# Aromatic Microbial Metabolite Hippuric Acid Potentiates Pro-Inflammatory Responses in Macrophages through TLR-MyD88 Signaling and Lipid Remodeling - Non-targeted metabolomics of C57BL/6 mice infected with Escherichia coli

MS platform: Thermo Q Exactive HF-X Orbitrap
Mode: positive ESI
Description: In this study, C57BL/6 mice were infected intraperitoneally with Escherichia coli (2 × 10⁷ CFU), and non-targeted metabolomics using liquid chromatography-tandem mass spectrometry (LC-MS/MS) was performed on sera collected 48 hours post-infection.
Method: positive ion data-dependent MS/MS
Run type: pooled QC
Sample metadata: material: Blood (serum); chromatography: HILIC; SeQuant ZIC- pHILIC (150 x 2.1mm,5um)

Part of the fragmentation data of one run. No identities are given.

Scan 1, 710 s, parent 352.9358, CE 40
#M/Z,rel_int
98.9845,17
158.9611,51
176.9717,100

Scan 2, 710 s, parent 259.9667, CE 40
#M/Z,rel_int
218.9403,10
219.0486,2
236.9230,2
236.9509,100

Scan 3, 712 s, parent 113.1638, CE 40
#M/Z,rel_int
71.9948,84
96.0810,100
98.9958,81

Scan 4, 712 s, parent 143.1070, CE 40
#M/Z,rel_int
55.0705,100
60.4296,81
68.5684,90
70.2603,89
104.6600,88
129.4245,100

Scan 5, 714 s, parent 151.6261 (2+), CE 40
#M/Z,rel_int
58.0655,39
59.0495,9
59.0733,60
60.0812,6
73.0650,61
74.0601,8
81.0699,4
84.0811,6
89.0600,56
90.0632,3
93.0703,6
95.0854,3
105.0701,4
114.1281,11
117.0909,4
124.0868,5
128.6230,13
135.1019,23
151.6260,100
162.6036,3
186.1665,2
208.4638,3
231.3700,4
232.1324,3
296.2939,3

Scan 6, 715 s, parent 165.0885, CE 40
#M/Z,rel_int
88.0604,3
89.0683,7
100.0560,5
102.0715,6
118.0795,100
123.9551,2
165.0887,25

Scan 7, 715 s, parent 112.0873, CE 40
#M/Z,rel_int
55.0035,23
70.0653,31
95.0606,100
112.0875,55

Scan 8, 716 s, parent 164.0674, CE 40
#M/Z,rel_int
57.9369,6
65.9077,7
82.0141,44
100.0246,92
102.0713,9
106.0370,16
117.0761,29
118.0355,25
118.0794,100
120.1029,6
164.0700,7

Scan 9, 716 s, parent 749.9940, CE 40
#M/Z,rel_int
72.0813,75
75.9690,59
84.0811,100
86.0966,93
128.1056,66
230.8912,65

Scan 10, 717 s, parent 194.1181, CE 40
#M/Z,rel_int
71.0729,2
72.0810,13
98.9845,16
123.0115,7
135.0445,3
158.9612,54
176.9717,100
194.1181,2

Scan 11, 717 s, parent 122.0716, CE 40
#M/Z,rel_int
56.0498,46
57.0338,17
95.0608,27
104.0709,100
122.0713,29

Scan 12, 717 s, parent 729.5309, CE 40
#M/Z,rel_int
120.0999,38
132.8852,39
158.9611,39
176.9719,75
337.2271,43
433.3680,45
553.8500,100
573.9420,46

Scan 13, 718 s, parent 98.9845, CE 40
#M/Z,rel_int
74.8857,2
76.0987,2
81.0447,2
82.0290,3
98.9845,100

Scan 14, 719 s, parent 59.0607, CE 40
#M/Z,rel_int
55.0058,1
59.0607,100

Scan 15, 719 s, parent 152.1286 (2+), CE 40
#M/Z,rel_int
58.0655,37
59.0465,3
59.0496,11
59.0733,40
60.0767,3
60.0812,5
73.0650,100
73.9177,3
74.0604,3
76.9959,3
84.0811,6
89.0600,37
91.8151,3
109.4041,3
114.1289,7
117.0914,8
124.0397,3
124.0872,5
128.6235,9
129.0727,3
131.6824,3
135.1019,36
152.1288,22
213.9454,3

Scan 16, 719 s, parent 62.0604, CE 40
#M/Z,rel_int
62.0602,100

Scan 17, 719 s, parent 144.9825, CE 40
#M/Z,rel_int
52.6803,28
70.9519,26
89.5013,31
96.5025,30
113.1355,27
121.9668,100

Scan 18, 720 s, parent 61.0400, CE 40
#M/Z,rel_int
58.0939,1
61.0400,100

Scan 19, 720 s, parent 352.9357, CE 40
#M/Z,rel_int
98.9845,17
158.9612,54
176.9718,100

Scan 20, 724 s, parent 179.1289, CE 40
#M/Z,rel_int
67.0543,3
70.0653,4
84.0811,11
97.0053,3
98.9846,15
100.9888,28
133.1016,2
135.0809,2
152.0709,4
158.9611,21
160.9654,100
176.9717,3
179.1285,4

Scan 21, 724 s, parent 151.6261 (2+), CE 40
#M/Z,rel_int
58.0654,40
59.0495,5
59.0733,51
60.0812,6
71.5371,2
73.0650,54
74.0603,5
78.1612,2
81.0708,3
84.0811,6
89.0600,53
93.0705,5
95.0858,6
97.8083,2
103.2104,2
107.5977,3
109.1013,3
114.1279,11
117.0914,4
123.0805,3
124.0766,3
124.0872,4
128.6232,13
135.1022,20
151.6260,100
161.9994,3
295.2957,3

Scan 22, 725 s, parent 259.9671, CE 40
#M/Z,rel_int
218.9405,9
236.9222,3
236.9509,100

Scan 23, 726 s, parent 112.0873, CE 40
#M/Z,rel_int
95.0607,100
112.0876,29

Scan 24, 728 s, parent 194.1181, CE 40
#M/Z,rel_int
72.0810,11
98.9844,16
123.0111,5
158.9611,54
176.9716,100
194.1177,2

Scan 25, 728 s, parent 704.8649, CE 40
#M/Z,rel_int
98.9843,8
158.9610,25
176.9718,100
262.3042,3
352.9360,35

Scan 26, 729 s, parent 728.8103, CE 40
#M/Z,rel_int
79.9133,3
98.9844,14
130.9675,3
150.9429,3
158.9612,47
176.9718,100
218.9272,5
247.7721,4
273.3205,4
293.7115,3
358.8857,10
376.8942,37
394.8884,17
402.0267,4
469.5663,4
552.8486,97

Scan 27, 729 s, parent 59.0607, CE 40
#M/Z,rel_int
59.0607,100

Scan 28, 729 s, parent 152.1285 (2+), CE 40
#M/Z,rel_int
51.3317,3
54.5406,3
58.0656,9
59.0496,11
59.0734,6
73.0650,100
83.4407,3
89.0600,38
90.0635,7
107.0497,4
117.0913,8
122.0553,3
124.0874,8
134.0610,3
135.1020,40

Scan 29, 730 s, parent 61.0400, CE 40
#M/Z,rel_int
51.1645,1
61.0400,100

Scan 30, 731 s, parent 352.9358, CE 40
#M/Z,rel_int
98.9845,14
158.9611,48
176.9717,100

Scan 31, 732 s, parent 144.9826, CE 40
#M/Z,rel_int
56.2980,59
77.0514,57
83.7906,53
85.7223,70
86.7348,49
87.5145,52
110.5187,54
118.7239,64
121.9662,100
139.8586,56

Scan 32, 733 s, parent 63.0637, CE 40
#M/Z,rel_int
51.5836,14
52.3877,18
53.0894,17
53.1804,16
53.4680,15
53.8611,16
54.8764,15
55.4966,14
56.1643,16
56.6493,15
58.1141,18
58.3342,18
59.3109,15
59.6908,16
59.7627,17
61.0282,16
63.0637,100

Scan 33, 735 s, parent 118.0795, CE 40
#M/Z,rel_int
58.0655,83
59.0733,100
76.9332,7
89.0682,12
100.0559,7

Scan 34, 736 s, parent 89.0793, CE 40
#M/Z,rel_int
71.0689,22
72.0447,24
72.0812,8
89.0791,100

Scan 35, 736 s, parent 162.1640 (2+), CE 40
#M/Z,rel_int
52.1733,3
60.0446,4
66.1157,12
68.1297,7
69.1376,47
84.0449,3
85.0286,53
97.0283,4
98.0604,7
103.0395,16
105.0336,14
111.1480,12
144.0661,16
153.1587,42
162.1642,100
171.1695,75
172.1733,4
243.9096,4
255.1906,4
300.7987,3

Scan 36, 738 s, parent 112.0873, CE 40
#M/Z,rel_int
84.0642,39
95.0604,100
97.0862,34
112.0876,45

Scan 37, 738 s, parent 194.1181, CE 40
#M/Z,rel_int
71.0731,2
72.0810,14
98.9845,18
123.0114,6
135.0443,2
158.9612,56
176.9717,100
194.1155,3

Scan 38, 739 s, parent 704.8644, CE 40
#M/Z,rel_int
60.9169,3
63.8842,3
98.9848,7
123.8293,3
158.9614,23
175.1360,3
176.9718,100
352.9361,41

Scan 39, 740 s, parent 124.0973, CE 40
#M/Z,rel_int
83.0607,100
97.0764,14

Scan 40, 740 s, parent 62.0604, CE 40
#M/Z,rel_int
62.0604,100

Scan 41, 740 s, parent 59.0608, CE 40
#M/Z,rel_int
59.0608,100

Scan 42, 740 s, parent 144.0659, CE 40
#M/Z,rel_int
98.0606,95
144.0655,100

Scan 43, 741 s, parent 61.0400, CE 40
#M/Z,rel_int
58.8297,1
61.0400,100

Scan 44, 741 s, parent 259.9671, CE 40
#M/Z,rel_int
218.9401,10
236.9510,100
242.1165,2
259.9709,2

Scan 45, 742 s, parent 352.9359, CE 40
#M/Z,rel_int
98.9845,15
158.9612,48
176.9717,100

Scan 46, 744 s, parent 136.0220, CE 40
#M/Z,rel_int
109.0111,6
136.0220,100

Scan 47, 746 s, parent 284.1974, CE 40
#M/Z,rel_int
189.0802,43
207.1734,51
239.1390,100
256.1126,53

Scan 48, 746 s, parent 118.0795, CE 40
#M/Z,rel_int
58.0655,89
59.0733,100
76.9330,9
89.0682,20
100.0560,9

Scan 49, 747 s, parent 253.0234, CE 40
#M/Z,rel_int
62.0317,12
98.9847,100
156.9911,26
165.9919,22
168.0070,61
168.9910,56
172.9861,36
179.1049,14
181.9865,96
196.0138,15
197.1180,29
230.0070,17
231.1543,13
236.9526,32

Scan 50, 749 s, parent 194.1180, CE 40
#M/Z,rel_int
71.0728,2
72.0810,16
98.9845,17
123.0112,7
135.0439,2
158.9611,56
176.9717,100
194.1182,3

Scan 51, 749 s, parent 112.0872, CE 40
#M/Z,rel_int
53.9115,29
84.0636,33
95.0605,100
